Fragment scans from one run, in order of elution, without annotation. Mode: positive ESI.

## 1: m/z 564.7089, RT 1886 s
moz=396.3206 abundance=270, moz=397.2626 abundance=86, moz=414.2929 abundance=79, moz=528.4082 abundance=442, moz=529.4216 abundance=82, moz=546.3912 abundance=1000, moz=547.3742 abundance=204

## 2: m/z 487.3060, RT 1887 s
moz=313.1097 abundance=226, moz=327.1699 abundance=611, moz=351.1573 abundance=565, moz=352.0234 abundance=228, moz=400.4919 abundance=441, moz=425.3051 abundance=264, moz=426.2309 abundance=563, moz=427.2442 abundance=598, moz=427.4663 abundance=260, moz=435.3672 abundance=237, moz=446.7428 abundance=316, moz=451.3182 abundance=565, moz=468.3535 abundance=797, moz=469.2387 abundance=1000

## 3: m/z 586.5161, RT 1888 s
moz=341.2136 abundance=40, moz=371.2682 abundance=53, moz=497.3660 abundance=201, moz=511.2825 abundance=94, moz=539.3607 abundance=1000, moz=540.3798 abundance=109, moz=552.4074 abundance=72, moz=567.3652 abundance=71, moz=568.3546 abundance=122, moz=569.3054 abundance=74

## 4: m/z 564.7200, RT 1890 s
moz=396.2891 abundance=286, moz=397.2784 abundance=147, moz=414.2654 abundance=101, moz=528.3728 abundance=570, moz=529.3524 abundance=182, moz=546.3726 abundance=1000, moz=546.5436 abundance=78, moz=547.3594 abundance=305

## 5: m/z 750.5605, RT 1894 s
moz=354.0285 abundance=78, moz=434.1608 abundance=54, moz=578.1696 abundance=100, moz=604.2274 abundance=61, moz=690.2498 abundance=1000, moz=690.4053 abundance=76, moz=691.2761 abundance=264, moz=718.2605 abundance=41

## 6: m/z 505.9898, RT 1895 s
moz=263.1748 abundance=176, moz=288.0801 abundance=198, moz=370.1431 abundance=169, moz=407.2240 abundance=241, moz=417.2461 abundance=238, moz=433.2196 abundance=257, moz=446.2143 abundance=185, moz=447.1121 abundance=273, moz=451.4274 abundance=368, moz=452.2930 abundance=191, moz=470.2823 abundance=246, moz=487.3231 abundance=1000, moz=488.2874 abundance=445, moz=489.2245 abundance=274

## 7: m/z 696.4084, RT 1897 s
moz=329.1559 abundance=169, moz=370.0717 abundance=309, moz=390.0823 abundance=176, moz=392.0731 abundance=356, moz=398.0995 abundance=467, moz=408.1166 abundance=587, moz=410.1205 abundance=765, moz=514.1707 abundance=190, moz=582.2455 abundance=489, moz=600.2413 abundance=869, moz=618.2361 abundance=1000, moz=636.2330 abundance=513, moz=660.2784 abundance=169, moz=678.2209 abundance=521

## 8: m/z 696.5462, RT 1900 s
moz=301.0963 abundance=163, moz=370.0671 abundance=222, moz=392.1191 abundance=440, moz=398.0911 abundance=341, moz=408.1292 abundance=577, moz=410.1418 abundance=891, moz=514.1381 abundance=184, moz=532.2239 abundance=230, moz=582.2147 abundance=540, moz=600.2006 abundance=875, moz=618.2220 abundance=1000, moz=636.2718 abundance=266, moz=660.2594 abundance=331, moz=678.2543 abundance=464

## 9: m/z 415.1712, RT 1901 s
moz=217.0735 abundance=150, moz=253.1014 abundance=121, moz=259.1578 abundance=109, moz=272.2009 abundance=146, moz=277.1543 abundance=294, moz=295.0722 abundance=226, moz=297.1395 abundance=108, moz=344.1560 abundance=118, moz=378.1616 abundance=141, moz=379.2657 abundance=166, moz=379.4697 abundance=128, moz=396.2918 abundance=1000, moz=397.2170 abundance=474, moz=398.1491 abundance=145

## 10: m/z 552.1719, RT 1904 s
moz=300.1631 abundance=1000, moz=301.2148 abundance=137, moz=353.1501 abundance=197, moz=413.1662 abundance=431, moz=414.1381 abundance=104, moz=492.2392 abundance=761, moz=493.2660 abundance=272, moz=497.3395 abundance=205, moz=498.3375 abundance=111, moz=515.3931 abundance=143, moz=516.2816 abundance=90, moz=533.3292 abundance=215, moz=534.3271 abundance=114, moz=535.2352 abundance=68

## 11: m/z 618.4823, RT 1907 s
moz=202.1507 abundance=126, moz=396.3115 abundance=276, moz=397.2884 abundance=44, moz=540.4182 abundance=950, moz=541.4087 abundance=122, moz=600.4209 abundance=1000, moz=600.6514 abundance=56, moz=601.4723 abundance=97

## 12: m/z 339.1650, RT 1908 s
moz=227.0582 abundance=1000, moz=228.1108 abundance=47, moz=255.0731 abundance=455, moz=255.2831 abundance=57, moz=303.2769 abundance=82, moz=321.0837 abundance=149

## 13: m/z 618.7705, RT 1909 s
moz=202.0933 abundance=59, moz=396.2451 abundance=279, moz=540.4329 abundance=824, moz=541.3967 abundance=136, moz=600.4436 abundance=1000, moz=601.4242 abundance=144

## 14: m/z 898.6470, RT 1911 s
moz=295.2105 abundance=410, moz=405.0858 abundance=650, moz=452.1485 abundance=483, moz=464.2421 abundance=472, moz=652.3467 abundance=478, moz=720.2509 abundance=380, moz=723.2116 abundance=481, moz=739.5551 abundance=462, moz=784.3062 abundance=621, moz=795.2621 abundance=440, moz=853.4537 abundance=526, moz=861.9622 abundance=538, moz=862.4017 abundance=970, moz=880.1212 abundance=1000

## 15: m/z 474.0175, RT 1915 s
moz=270.9343 abundance=392, moz=315.1199 abundance=292, moz=337.2024 abundance=654, moz=338.1804 abundance=324, moz=396.2793 abundance=263, moz=403.1567 abundance=330, moz=409.2065 abundance=282, moz=414.3706 abundance=630, moz=438.2512 abundance=284, moz=439.3480 abundance=606, moz=455.2781 abundance=1000, moz=456.2720 abundance=718, moz=457.1701 abundance=414, moz=464.7898 abundance=334

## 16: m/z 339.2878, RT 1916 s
moz=209.1168 abundance=51, moz=227.0749 abundance=1000, moz=228.1987 abundance=64, moz=239.0545 abundance=60, moz=243.1794 abundance=44, moz=247.1863 abundance=45, moz=255.0966 abundance=551, moz=256.1036 abundance=121, moz=284.2734 abundance=65, moz=291.0858 abundance=60, moz=303.2716 abundance=175, moz=309.0547 abundance=78, moz=321.2821 abundance=329

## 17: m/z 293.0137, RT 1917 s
moz=207.0219 abundance=134, moz=218.0546 abundance=258, moz=233.1087 abundance=1000, moz=235.1156 abundance=339, moz=264.1725 abundance=340, moz=274.1353 abundance=258

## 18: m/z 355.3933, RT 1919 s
moz=203.9294 abundance=266, moz=207.0820 abundance=436, moz=208.9721 abundance=402, moz=209.2115 abundance=322, moz=211.1301 abundance=315, moz=259.1647 abundance=305, moz=273.1281 abundance=603, moz=295.1737 abundance=653, moz=309.1987 abundance=257, moz=319.2250 abundance=1000, moz=324.3359 abundance=279, moz=326.3899 abundance=408, moz=337.2728 abundance=821, moz=338.1293 abundance=495

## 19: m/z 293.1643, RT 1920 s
moz=212.0842 abundance=185, moz=221.1218 abundance=1000, moz=233.1563 abundance=755, moz=235.1266 abundance=816, moz=235.9604 abundance=198, moz=246.0857 abundance=342, moz=251.0858 abundance=453, moz=275.1176 abundance=255

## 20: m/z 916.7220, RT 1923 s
moz=531.1044 abundance=471, moz=540.3427 abundance=577, moz=557.2079 abundance=379, moz=569.2639 abundance=400, moz=718.1844 abundance=470, moz=742.3433 abundance=466, moz=857.3535 abundance=499, moz=863.5558 abundance=410, moz=867.3218 abundance=450, moz=884.2648 abundance=590, moz=885.3011 abundance=375, moz=898.2947 abundance=1000, moz=898.5790 abundance=510, moz=906.8505 abundance=371

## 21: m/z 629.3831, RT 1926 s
moz=308.1962 abundance=397, moz=373.3006 abundance=430, moz=396.1482 abundance=364, moz=415.2939 abundance=381, moz=433.2631 abundance=404, moz=442.8048 abundance=506, moz=456.0876 abundance=401, moz=568.4128 abundance=340, moz=569.3424 abundance=647, moz=575.1855 abundance=410, moz=611.4413 abundance=1000, moz=611.8507 abundance=490, moz=612.3472 abundance=646, moz=619.8181 abundance=469

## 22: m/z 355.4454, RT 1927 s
moz=201.1318 abundance=302, moz=209.1500 abundance=247, moz=213.1169 abundance=554, moz=227.1518 abundance=374, moz=237.0175 abundance=132, moz=241.1230 abundance=292, moz=245.0417 abundance=149, moz=247.1323 abundance=112, moz=261.1425 abundance=180, moz=263.1274 abundance=192, moz=295.1991 abundance=193, moz=296.1169 abundance=108, moz=319.2502 abundance=1000, moz=337.2316 abundance=857

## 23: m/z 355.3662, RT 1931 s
moz=213.1062 abundance=530, moz=221.0695 abundance=267, moz=223.1138 abundance=236, moz=225.0720 abundance=232, moz=227.0907 abundance=560, moz=241.1548 abundance=492, moz=242.0723 abundance=281, moz=245.1540 abundance=366, moz=247.0700 abundance=212, moz=255.1929 abundance=250, moz=259.1041 abundance=255, moz=273.1172 abundance=273, moz=319.2311 abundance=1000, moz=337.2404 abundance=883

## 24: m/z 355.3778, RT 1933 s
moz=201.1354 abundance=154, moz=209.1519 abundance=360, moz=213.1005 abundance=709, moz=215.0834 abundance=231, moz=227.1124 abundance=822, moz=237.1708 abundance=142, moz=241.1166 abundance=289, moz=245.0601 abundance=272, moz=247.1056 abundance=136, moz=263.2330 abundance=211, moz=273.0461 abundance=207, moz=319.1772 abundance=1000, moz=337.2280 abundance=777, moz=338.3131 abundance=161

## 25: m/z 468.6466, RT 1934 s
moz=319.2195 abundance=45, moz=355.2339 abundance=1000, moz=356.2455 abundance=270, moz=373.2690 abundance=530, moz=374.2594 abundance=131, moz=415.2497 abundance=489, moz=416.2447 abundance=52

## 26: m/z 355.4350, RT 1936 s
moz=207.1152 abundance=175, moz=209.0565 abundance=605, moz=213.1586 abundance=408, moz=215.1327 abundance=165, moz=227.1122 abundance=1000, moz=233.2568 abundance=173, moz=237.1432 abundance=206, moz=241.1402 abundance=392, moz=245.1201 abundance=225, moz=249.0789 abundance=197, moz=255.1469 abundance=308, moz=295.2053 abundance=182, moz=319.2331 abundance=587, moz=337.2763 abundance=580

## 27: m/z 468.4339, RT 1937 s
moz=337.2373 abundance=76, moz=355.2339 abundance=1000, moz=356.2300 abundance=176, moz=373.2504 abundance=466, moz=374.2701 abundance=90, moz=415.2625 abundance=280, moz=416.2330 abundance=59

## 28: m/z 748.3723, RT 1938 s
moz=434.1281 abundance=314, moz=462.0614 abundance=274, moz=504.1717 abundance=191, moz=505.2012 abundance=203, moz=548.1580 abundance=189, moz=574.1677 abundance=228, moz=576.1431 abundance=123, moz=602.1576 abundance=449, moz=603.1967 abundance=133, moz=634.1853 abundance=187, moz=662.1891 abundance=1000, moz=664.2390 abundance=155, moz=688.2468 abundance=831, moz=689.2344 abundance=148

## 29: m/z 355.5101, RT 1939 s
moz=213.1267 abundance=498, moz=227.1373 abundance=313, moz=241.1279 abundance=925, moz=242.1167 abundance=223, moz=243.2645 abundance=288, moz=253.0234 abundance=217, moz=255.2136 abundance=232, moz=259.0860 abundance=219, moz=278.0858 abundance=272, moz=289.2420 abundance=292, moz=296.3358 abundance=242, moz=309.0857 abundance=210, moz=319.2010 abundance=1000, moz=337.2035 abundance=689

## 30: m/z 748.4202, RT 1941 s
moz=391.0930 abundance=148, moz=434.1229 abundance=257, moz=462.1062 abundance=443, moz=504.1312 abundance=258, moz=505.1316 abundance=250, moz=548.2017 abundance=255, moz=574.2343 abundance=166, moz=602.1694 abundance=551, moz=634.2460 abundance=183, moz=662.1888 abundance=1000, moz=663.1891 abundance=155, moz=664.2047 abundance=166, moz=688.2479 abundance=816, moz=689.2135 abundance=154

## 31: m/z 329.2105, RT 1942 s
moz=230.0539 abundance=247, moz=245.1794 abundance=496, moz=265.2707 abundance=112, moz=286.1734 abundance=85, moz=292.2420 abundance=168, moz=311.2681 abundance=1000

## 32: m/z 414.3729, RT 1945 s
moz=286.1838 abundance=145, moz=291.1847 abundance=60, moz=308.2385 abundance=134, moz=309.2179 abundance=43, moz=355.2305 abundance=41, moz=378.2479 abundance=344, moz=396.2488 abundance=1000, moz=396.4526 abundance=65, moz=397.2283 abundance=58

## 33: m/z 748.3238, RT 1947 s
moz=390.9986 abundance=144, moz=434.1382 abundance=279, moz=462.0832 abundance=337, moz=504.1452 abundance=302, moz=505.1189 abundance=269, moz=548.1138 abundance=251, moz=574.1475 abundance=264, moz=576.1570 abundance=167, moz=602.1483 abundance=432, moz=634.2397 abundance=182, moz=662.1985 abundance=1000, moz=664.1908 abundance=189, moz=688.2728 abundance=831, moz=689.2191 abundance=132

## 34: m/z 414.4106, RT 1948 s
moz=286.1525 abundance=134, moz=308.1844 abundance=145, moz=378.2807 abundance=271, moz=396.2404 abundance=1000, moz=397.1758 abundance=86

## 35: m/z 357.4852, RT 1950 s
moz=201.0979 abundance=228, moz=203.0363 abundance=314, moz=215.1448 abundance=321, moz=221.1389 abundance=311, moz=230.1491 abundance=377, moz=235.0854 abundance=213, moz=243.2068 abundance=308, moz=246.9341 abundance=187, moz=247.1953 abundance=192, moz=257.1795 abundance=736, moz=275.1298 abundance=891, moz=321.2445 abundance=526, moz=339.2749 abundance=1000, moz=340.3513 abundance=330

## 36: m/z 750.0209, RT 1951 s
moz=504.1915 abundance=113, moz=506.1498 abundance=121, moz=520.1219 abundance=186, moz=578.2142 abundance=203, moz=603.1888 abundance=130, moz=635.1797 abundance=104, moz=663.2065 abundance=489, moz=664.1881 abundance=138, moz=672.2403 abundance=118, moz=689.2570 abundance=381, moz=690.2471 abundance=1000, moz=691.2332 abundance=177, moz=692.2396 abundance=97, moz=732.2607 abundance=129

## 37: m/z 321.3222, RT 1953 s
moz=211.1261 abundance=67, moz=225.1752 abundance=101, moz=227.1615 abundance=69, moz=233.0610 abundance=46, moz=257.0999 abundance=51, moz=260.9454 abundance=46, moz=263.0980 abundance=59, moz=267.1845 abundance=73, moz=276.1798 abundance=44, moz=279.0962 abundance=71, moz=285.1840 abundance=188, moz=291.1497 abundance=680, moz=293.1689 abundance=1000, moz=303.1452 abundance=664

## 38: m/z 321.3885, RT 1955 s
moz=213.1142 abundance=137, moz=247.0320 abundance=88, moz=249.0544 abundance=106, moz=257.2028 abundance=145, moz=261.0732 abundance=93, moz=267.1462 abundance=120, moz=279.1403 abundance=173, moz=285.0610 abundance=150, moz=291.1436 abundance=810, moz=292.1855 abundance=183, moz=293.1879 abundance=1000, moz=294.2220 abundance=88, moz=303.1669 abundance=690, moz=304.0955 abundance=109

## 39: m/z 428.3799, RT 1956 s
moz=263.1796 abundance=138, moz=278.1169 abundance=160, moz=293.1899 abundance=128, moz=310.0885 abundance=176, moz=311.2568 abundance=221, moz=369.1562 abundance=114, moz=374.2648 abundance=185, moz=382.3040 abundance=658, moz=387.1936 abundance=460, moz=392.2820 abundance=417, moz=393.2290 abundance=432, moz=410.3145 abundance=1000, moz=411.0824 abundance=166, moz=417.3991 abundance=109

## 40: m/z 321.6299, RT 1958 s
moz=215.1198 abundance=49, moz=257.1788 abundance=54, moz=263.1744 abundance=135, moz=264.1485 abundance=59, moz=265.0545 abundance=86, moz=267.1066 abundance=81, moz=279.0248 abundance=88, moz=285.1599 abundance=174, moz=291.1843 abundance=514, moz=292.1634 abundance=68, moz=293.1492 abundance=1000, moz=294.1421 abundance=149, moz=303.1630 abundance=760, moz=304.2042 abundance=107

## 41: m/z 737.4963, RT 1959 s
moz=343.1964 abundance=1000, moz=344.2317 abundance=156, moz=379.1870 abundance=354, moz=380.1775 abundance=197, moz=381.1543 abundance=278

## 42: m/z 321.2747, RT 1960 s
moz=209.0254 abundance=76, moz=211.0218 abundance=124, moz=243.3023 abundance=133, moz=247.1481 abundance=72, moz=257.0617 abundance=115, moz=261.1514 abundance=76, moz=265.1247 abundance=90, moz=267.1854 abundance=281, moz=268.1481 abundance=83, moz=285.2088 abundance=363, moz=291.1720 abundance=807, moz=293.1679 abundance=1000, moz=303.1842 abundance=713, moz=304.1416 abundance=230

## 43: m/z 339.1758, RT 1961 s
moz=203.1795 abundance=46, moz=227.1240 abundance=157, moz=241.0544 abundance=61, moz=243.1847 abundance=44, moz=247.2418 abundance=43, moz=266.2701 abundance=45, moz=275.0544 abundance=49, moz=285.2244 abundance=77, moz=293.1689 abundance=66, moz=303.1827 abundance=138, moz=309.1777 abundance=94, moz=316.2737 abundance=59, moz=320.1931 abundance=42, moz=321.1791 abundance=1000

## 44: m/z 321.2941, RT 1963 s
moz=201.1819 abundance=131, moz=213.1061 abundance=176, moz=219.0093 abundance=118, moz=223.0856 abundance=209, moz=233.0825 abundance=179, moz=257.1186 abundance=179, moz=261.1439 abundance=124, moz=279.0911 abundance=224, moz=285.2009 abundance=415, moz=291.2050 abundance=392, moz=292.1600 abundance=173, moz=293.2443 abundance=873, moz=294.1482 abundance=116, moz=303.1512 abundance=1000

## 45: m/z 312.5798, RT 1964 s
moz=241.1791 abundance=335, moz=252.0858 abundance=653, moz=295.2525 abundance=1000, moz=297.0540 abundance=161

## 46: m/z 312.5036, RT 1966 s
moz=284.3044 abundance=546, moz=295.2611 abundance=1000

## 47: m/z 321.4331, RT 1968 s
moz=211.0692 abundance=187, moz=213.1100 abundance=165, moz=227.0857 abundance=221, moz=235.1797 abundance=80, moz=243.0912 abundance=150, moz=247.0858 abundance=214, moz=255.2100 abundance=69, moz=257.1782 abundance=92, moz=261.0862 abundance=142, moz=267.2215 abundance=355, moz=291.0919 abundance=337, moz=292.1959 abundance=96, moz=293.1697 abundance=909, moz=303.1501 abundance=1000

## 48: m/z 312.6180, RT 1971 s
moz=276.2108 abundance=75, moz=291.1171 abundance=246, moz=294.3351 abundance=72, moz=295.1706 abundance=1000, moz=297.9293 abundance=558, moz=308.2739 abundance=186

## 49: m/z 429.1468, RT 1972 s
moz=275.0764 abundance=289, moz=285.0876 abundance=692, moz=293.1356 abundance=403, moz=311.2356 abundance=191, moz=313.1485 abundance=809, moz=314.1445 abundance=168, moz=341.2065 abundance=822, moz=342.2364 abundance=141, moz=361.1787 abundance=148, moz=369.2671 abundance=150, moz=384.1901 abundance=195, moz=387.1918 abundance=448, moz=410.2821 abundance=1000, moz=411.2058 abundance=639

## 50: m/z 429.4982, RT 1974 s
moz=275.0653 abundance=320, moz=285.1048 abundance=1000, moz=293.1407 abundance=265, moz=311.2978 abundance=168, moz=313.1598 abundance=880, moz=341.2108 abundance=769, moz=361.1595 abundance=178, moz=387.2624 abundance=204, moz=393.2960 abundance=313, moz=410.2400 abundance=446, moz=410.7423 abundance=204, moz=411.2299 abundance=766, moz=412.1637 abundance=367, moz=419.6796 abundance=224

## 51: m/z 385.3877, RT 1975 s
moz=231.9918 abundance=249, moz=242.1174 abundance=105, moz=249.0535 abundance=1000, moz=251.2120 abundance=231, moz=313.1172 abundance=147, moz=324.2964 abundance=108, moz=325.2146 abundance=236, moz=327.1345 abundance=568, moz=332.0859 abundance=330, moz=342.1481 abundance=160, moz=349.2391 abundance=94, moz=350.2106 abundance=145, moz=367.1743 abundance=620, moz=368.2106 abundance=115

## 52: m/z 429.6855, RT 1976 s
moz=215.0964 abundance=157, moz=261.0234 abundance=140, moz=273.1394 abundance=228, moz=285.1212 abundance=1000, moz=293.1775 abundance=166, moz=313.1378 abundance=747, moz=313.9919 abundance=161, moz=327.2421 abundance=139, moz=341.1780 abundance=769, moz=387.1422 abundance=337, moz=411.0988 abundance=400, moz=411.3071 abundance=235, moz=412.3540 abundance=281, moz=420.1727 abundance=433

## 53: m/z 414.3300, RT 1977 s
moz=211.0831 abundance=199, moz=215.0831 abundance=131, moz=243.0898 abundance=187, moz=279.1522 abundance=539, moz=301.1190 abundance=192, moz=315.1757 abundance=131, moz=321.2578 abundance=399, moz=339.1964 abundance=778, moz=339.3402 abundance=143, moz=354.2018 abundance=257, moz=378.2271 abundance=224, moz=395.3453 abundance=137, moz=396.2923 abundance=1000, moz=397.2574 abundance=250

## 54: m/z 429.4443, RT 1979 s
moz=273.1659 abundance=169, moz=275.1517 abundance=195, moz=285.0514 abundance=324, moz=293.2094 abundance=269, moz=313.1945 abundance=487, moz=332.6821 abundance=162, moz=341.1677 abundance=275, moz=372.9931 abundance=154, moz=387.2058 abundance=450, moz=388.0857 abundance=172, moz=393.1128 abundance=158, moz=398.2110 abundance=168, moz=411.2740 abundance=1000, moz=412.1727 abundance=194

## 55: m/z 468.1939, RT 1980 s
moz=309.2113 abundance=370, moz=331.2004 abundance=282, moz=333.1119 abundance=287, moz=363.2216 abundance=228, moz=365.1562 abundance=389, moz=370.2037 abundance=237, moz=408.4148 abundance=307, moz=409.1795 abundance=380, moz=415.7110 abundance=249, moz=431.2285 abundance=603, moz=432.3423 abundance=379, moz=449.2908 abundance=1000, moz=450.2457 abundance=882, moz=458.3210 abundance=277

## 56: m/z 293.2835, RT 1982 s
moz=219.9908 abundance=403, moz=274.0896 abundance=551, moz=275.0587 abundance=1000, moz=275.2593 abundance=455

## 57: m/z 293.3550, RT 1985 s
moz=247.1673 abundance=1000, moz=251.9228 abundance=59, moz=257.2100 abundance=140, moz=275.1168 abundance=320

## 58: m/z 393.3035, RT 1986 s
moz=204.0546 abundance=101, moz=236.2728 abundance=75, moz=254.9916 abundance=76, moz=301.1604 abundance=150, moz=333.1982 abundance=80, moz=335.0857 abundance=76, moz=337.1487 abundance=101, moz=339.2341 abundance=93, moz=346.3670 abundance=68, moz=355.1488 abundance=264, moz=357.2135 abundance=168, moz=363.0860 abundance=136, moz=375.1858 abundance=1000, moz=382.6793 abundance=86

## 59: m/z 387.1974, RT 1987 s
moz=319.2133 abundance=165, moz=337.2414 abundance=285, moz=369.2588 abundance=1000, moz=369.4496 abundance=41

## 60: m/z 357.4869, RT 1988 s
moz=201.1187 abundance=160, moz=203.0920 abundance=215, moz=215.1411 abundance=458, moz=221.1014 abundance=465, moz=229.1315 abundance=225, moz=235.1382 abundance=151, moz=243.1705 abundance=301, moz=247.1469 abundance=385, moz=257.1715 abundance=134, moz=261.1486 abundance=314, moz=275.1841 abundance=269, moz=311.2436 abundance=146, moz=321.2374 abundance=442, moz=339.2462 abundance=1000

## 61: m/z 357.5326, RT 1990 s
moz=201.1017 abundance=192, moz=203.1138 abundance=255, moz=211.1408 abundance=216, moz=215.0569 abundance=372, moz=221.1233 abundance=450, moz=229.1253 abundance=239, moz=235.1007 abundance=262, moz=243.1686 abundance=506, moz=247.1176 abundance=496, moz=249.1243 abundance=147, moz=261.1782 abundance=385, moz=275.1986 abundance=300, moz=321.2066 abundance=371, moz=339.2114 abundance=1000

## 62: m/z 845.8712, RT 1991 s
moz=319.2178 abundance=189, moz=337.2501 abundance=243, moz=369.2491 abundance=1000, moz=370.2546 abundance=81, moz=387.2804 abundance=978, moz=388.3144 abundance=96, moz=405.2287 abundance=47, moz=827.5396 abundance=122

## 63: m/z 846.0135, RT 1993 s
moz=319.2670 abundance=125, moz=337.2937 abundance=143, moz=369.2645 abundance=902, moz=370.2740 abundance=121, moz=387.2690 abundance=1000, moz=388.2923 abundance=122, moz=827.5851 abundance=57

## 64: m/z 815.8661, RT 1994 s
moz=319.2605 abundance=234, moz=337.2402 abundance=176, moz=369.2825 abundance=917, moz=370.2810 abundance=86, moz=387.2584 abundance=1000, moz=388.3025 abundance=40, moz=405.2526 abundance=110

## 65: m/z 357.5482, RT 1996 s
moz=203.0639 abundance=170, moz=215.1144 abundance=374, moz=217.1455 abundance=253, moz=221.1414 abundance=838, moz=225.0749 abundance=211, moz=229.1132 abundance=579, moz=243.1132 abundance=457, moz=247.1195 abundance=812, moz=248.1105 abundance=260, moz=261.1593 abundance=588, moz=275.1183 abundance=375, moz=276.1141 abundance=172, moz=321.1913 abundance=708, moz=339.2379 abundance=1000

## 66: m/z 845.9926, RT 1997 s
moz=319.2571 abundance=139, moz=337.2712 abundance=138, moz=369.2767 abundance=1000, moz=370.2637 abundance=134, moz=387.2770 abundance=802, moz=388.2520 abundance=71, moz=827.5573 abundance=95

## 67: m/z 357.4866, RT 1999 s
moz=201.0599 abundance=159, moz=203.0889 abundance=166, moz=215.1257 abundance=443, moz=221.0752 abundance=319, moz=229.1115 abundance=303, moz=235.0143 abundance=228, moz=243.1105 abundance=360, moz=247.1553 abundance=230, moz=261.0896 abundance=283, moz=275.2048 abundance=251, moz=301.2249 abundance=147, moz=321.2267 abundance=386, moz=339.2695 abundance=1000, moz=340.2076 abundance=180

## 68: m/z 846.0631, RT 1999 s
moz=319.2500 abundance=221, moz=337.2247 abundance=161, moz=369.2576 abundance=1000, moz=370.2906 abundance=60, moz=387.2639 abundance=907, moz=388.2655 abundance=119, moz=405.2852 abundance=55, moz=827.6179 abundance=89

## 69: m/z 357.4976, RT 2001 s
moz=203.1246 abundance=240, moz=215.0910 abundance=245, moz=217.1171 abundance=133, moz=221.1370 abundance=141, moz=229.1727 abundance=219, moz=233.1501 abundance=134, moz=235.0974 abundance=185, moz=243.1389 abundance=305, moz=247.1509 abundance=466, moz=248.1170 abundance=141, moz=275.1683 abundance=419, moz=321.2738 abundance=449, moz=339.2253 abundance=1000, moz=340.0885 abundance=195

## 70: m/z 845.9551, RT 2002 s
moz=319.2294 abundance=178, moz=337.2334 abundance=93, moz=338.2585 abundance=42, moz=369.2757 abundance=886, moz=370.2878 abundance=131, moz=387.2762 abundance=1000, moz=388.2854 abundance=94, moz=405.2992 abundance=41, moz=827.6452 abundance=97

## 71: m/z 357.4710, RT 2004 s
moz=201.0359 abundance=297, moz=203.0989 abundance=221, moz=215.1445 abundance=602, moz=221.1204 abundance=678, moz=229.1089 abundance=465, moz=247.1591 abundance=896, moz=251.1375 abundance=207, moz=257.1928 abundance=238, moz=261.1786 abundance=521, moz=275.1776 abundance=622, moz=288.1611 abundance=189, moz=301.2360 abundance=167, moz=321.2834 abundance=813, moz=339.2606 abundance=1000

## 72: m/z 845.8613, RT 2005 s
moz=319.2661 abundance=119, moz=337.2184 abundance=180, moz=338.2083 abundance=57, moz=369.2723 abundance=1000, moz=370.2927 abundance=115, moz=387.2608 abundance=935, moz=388.2598 abundance=91, moz=827.5729 abundance=181

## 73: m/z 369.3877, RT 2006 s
moz=201.2009 abundance=150, moz=205.1791 abundance=130, moz=209.1035 abundance=398, moz=213.2331 abundance=133, moz=215.0600 abundance=249, moz=223.1568 abundance=221, moz=227.0464 abundance=282, moz=235.2025 abundance=159, moz=241.2170 abundance=188, moz=255.2376 abundance=289, moz=266.9295 abundance=195, moz=319.2014 abundance=1000, moz=320.1512 abundance=132, moz=337.2280 abundance=867

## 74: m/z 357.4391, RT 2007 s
moz=203.1911 abundance=280, moz=211.1433 abundance=391, moz=215.1571 abundance=232, moz=221.0849 abundance=418, moz=235.0508 abundance=439, moz=243.2042 abundance=258, moz=247.1346 abundance=239, moz=249.1700 abundance=359, moz=261.2440 abundance=297, moz=269.1804 abundance=338, moz=275.1916 abundance=463, moz=286.2419 abundance=224, moz=321.2422 abundance=698, moz=339.2523 abundance=1000

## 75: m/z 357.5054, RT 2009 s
moz=201.1524 abundance=258, moz=203.1426 abundance=158, moz=209.1866 abundance=222, moz=215.1447 abundance=243, moz=221.0693 abundance=282, moz=225.2330 abundance=110, moz=229.0491 abundance=215, moz=243.1846 abundance=178, moz=247.1282 abundance=336, moz=261.1200 abundance=205, moz=275.1685 abundance=290, moz=297.2356 abundance=143, moz=321.2123 abundance=748, moz=339.2448 abundance=1000

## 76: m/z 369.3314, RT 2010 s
moz=209.0637 abundance=386, moz=213.1205 abundance=284, moz=215.1845 abundance=157, moz=224.1168 abundance=113, moz=225.1480 abundance=108, moz=227.0618 abundance=262, moz=241.1603 abundance=267, moz=279.1793 abundance=97, moz=295.2835 abundance=143, moz=309.2357 abundance=122, moz=319.2346 abundance=1000, moz=320.1559 abundance=187, moz=337.2927 abundance=377, moz=338.2630 abundance=110

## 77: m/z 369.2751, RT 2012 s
moz=209.0557 abundance=159, moz=213.1013 abundance=426, moz=223.0805 abundance=127, moz=227.1143 abundance=586, moz=237.1727 abundance=151, moz=241.1371 abundance=189, moz=255.1840 abundance=247, moz=275.2036 abundance=245, moz=319.2785 abundance=848, moz=324.3045 abundance=124, moz=337.2271 abundance=1000, moz=348.0856 abundance=138, moz=351.2843 abundance=146, moz=359.1484 abundance=121

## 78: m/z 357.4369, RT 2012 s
moz=203.0607 abundance=277, moz=211.1173 abundance=174, moz=215.0651 abundance=245, moz=221.0741 abundance=416, moz=229.1100 abundance=323, moz=235.1569 abundance=477, moz=243.1638 abundance=289, moz=247.1611 abundance=799, moz=261.1509 abundance=373, moz=275.1674 abundance=833, moz=287.0886 abundance=172, moz=311.1227 abundance=212, moz=321.2179 abundance=563, moz=339.2456 abundance=1000

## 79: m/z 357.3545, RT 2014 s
moz=203.1693 abundance=260, moz=207.1296 abundance=239, moz=211.0785 abundance=228, moz=215.1419 abundance=577, moz=221.1124 abundance=526, moz=223.0935 abundance=317, moz=235.1390 abundance=385, moz=243.1723 abundance=343, moz=247.0865 abundance=367, moz=257.1771 abundance=274, moz=261.1594 abundance=331, moz=275.1663 abundance=629, moz=321.2141 abundance=651, moz=339.2381 abundance=1000

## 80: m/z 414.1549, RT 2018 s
moz=203.1488 abundance=88, moz=211.1269 abundance=100, moz=215.1382 abundance=116, moz=224.0642 abundance=81, moz=229.1140 abundance=110, moz=238.0814 abundance=105, moz=251.1880 abundance=148, moz=277.1035 abundance=91, moz=279.1766 abundance=73, moz=295.1122 abundance=121, moz=321.2408 abundance=661, moz=339.2284 abundance=1000, moz=395.2824 abundance=182, moz=396.3211 abundance=303

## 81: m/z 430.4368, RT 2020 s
moz=207.0383 abundance=77, moz=221.1317 abundance=82, moz=251.1564 abundance=450, moz=277.1519 abundance=158, moz=294.2440 abundance=89, moz=295.1135 abundance=546, moz=305.9605 abundance=50, moz=318.3358 abundance=78, moz=339.2004 abundance=126, moz=357.1084 abundance=135, moz=394.2126 abundance=89, moz=412.2759 abundance=133, moz=413.2271 abundance=1000, moz=414.2453 abundance=125

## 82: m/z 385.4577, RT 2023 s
moz=209.0997 abundance=67, moz=227.1110 abundance=86, moz=235.0958 abundance=175, moz=253.1283 abundance=195, moz=283.1841 abundance=77, moz=285.1696 abundance=109, moz=293.1974 abundance=70, moz=311.2125 abundance=88, moz=317.2113 abundance=444, moz=325.1876 abundance=67, moz=335.2189 abundance=1000, moz=336.2459 abundance=93, moz=353.2321 abundance=483, moz=367.2555 abundance=385

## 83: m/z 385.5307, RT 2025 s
moz=209.1181 abundance=120, moz=227.1223 abundance=148, moz=253.0971 abundance=289, moz=283.1885 abundance=118, moz=285.1495 abundance=167, moz=311.1627 abundance=108, moz=317.1725 abundance=269, moz=318.2274 abundance=91, moz=325.2189 abundance=104, moz=335.2286 abundance=1000, moz=353.2114 abundance=669, moz=354.2432 abundance=114, moz=367.2399 abundance=396, moz=368.2146 abundance=126

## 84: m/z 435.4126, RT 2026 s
moz=273.1700 abundance=90, moz=299.1379 abundance=1000, moz=300.2055 abundance=155, moz=317.1344 abundance=74, moz=351.2773 abundance=51, moz=389.1963 abundance=45, moz=416.2926 abundance=84, moz=417.2585 abundance=141

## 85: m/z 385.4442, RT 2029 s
moz=209.1195 abundance=93, moz=227.1338 abundance=133, moz=229.1424 abundance=91, moz=235.1115 abundance=235, moz=253.1263 abundance=302, moz=265.1680 abundance=102, moz=285.1426 abundance=140, moz=311.1453 abundance=97, moz=317.1578 abundance=353, moz=325.1343 abundance=136, moz=335.2119 abundance=1000, moz=336.2012 abundance=110, moz=353.2088 abundance=731, moz=367.2367 abundance=514

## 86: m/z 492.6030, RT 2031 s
moz=414.2899 abundance=1000, moz=415.3120 abundance=248, moz=474.3038 abundance=409, moz=475.3194 abundance=50

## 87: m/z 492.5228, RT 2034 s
moz=414.2985 abundance=1000, moz=415.2990 abundance=135, moz=474.3287 abundance=370, moz=475.2563 abundance=50

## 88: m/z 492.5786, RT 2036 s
moz=414.2999 abundance=1000, moz=415.3069 abundance=285, moz=474.3150 abundance=410, moz=475.3145 abundance=83

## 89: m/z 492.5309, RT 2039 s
moz=339.2485 abundance=52, moz=414.3003 abundance=1000, moz=415.2741 abundance=149, moz=474.3010 abundance=383, moz=475.2911 abundance=54

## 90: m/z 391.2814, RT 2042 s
moz=237.0856 abundance=85, moz=255.1023 abundance=1000, moz=256.1774 abundance=273, moz=302.0854 abundance=265, moz=336.1477 abundance=221, moz=372.2107 abundance=138

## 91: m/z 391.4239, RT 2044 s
moz=255.1411 abundance=1000, moz=256.0665 abundance=311, moz=261.2732 abundance=55, moz=373.0853 abundance=131

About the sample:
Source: Salinispora
Mass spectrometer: amaZon X
Study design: Crude extracts of Salinispora isolates recovered from Brazil were profiled by LC-MS/MS to explore their secondary metabolites. The runs are one extract per isolate, with no treatment comparison.
Preparation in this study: Crude extracts of Salinispora cultures analysed by LC-MS/MS in positive mode on an amaZon X ion-trap instrument.
Material: crude extract of culture
Method: positive mode, amaZon X ion trap
Title: Salinispora species from Brazil
Tags: Salinispora, saliniketal
